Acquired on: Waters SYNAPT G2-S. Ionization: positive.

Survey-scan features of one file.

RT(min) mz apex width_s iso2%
2.95 267.157 1.3e3 10 -
2.95 264.121 1.2e3 5 -
2.95 371.189 8.6e2 5 -
2.95 418.092 5.7e2 5 -
2.95 157.123 5.5e2 8 -
2.95 307.115 4.8e2 11 -
2.95 150.092 4.6e2 10 -
2.95 160.076 3.9e2 6 -
2.96 226.144 2.2e3 5 -
2.96 311.160 2.1e3 9 -
2.96 282.098 9.7e2 6 -
2.96 411.163 5.4e2 9 -
2.96 207.066 4.7e2 8 -
2.96 323.109 4.5e2 15 -
2.99 151.076 2.6e3 5 -
2.99 167.107 1.9e3 7 -
2.99 178.087 1.1e3 11 -
2.99 109.065 1.1e3 6 -
2.99 330.135 8.1e2 6 -
2.99 207.100 7.8e2 5 -
2.99 251.138 7.2e2 5 -
2.99 299.110 6.3e2 5 -
2.99 190.944 5.9e2 19 -
2.99 199.021 5.2e2 10 -
2.99 131.067 4.0e2 7 -
3.01 186.113 6.8e3 5 -
3.01 130.050 2.8e3 4 -
3.01 269.172 1.5e3 8 -
3.01 208.095 7.7e2 4 -
3.01 403.119 6.9e2 8 -
3.01 225.112 5.0e2 17 -
3.01 119.049 4.9e2 7 -
3.01 184.092 4.8e2 7 -
3.01 297.167 4.6e2 18 -
3.01 253.199 4.3e2 16 -
3.01 208.981 3.8e2 14 -
3.03 412.197 3.2e3 4 -
3.03 266.138 2.5e3 4 -
3.03 241.144 1.7e3 6 -
3.03 191.143 1.3e3 5 -
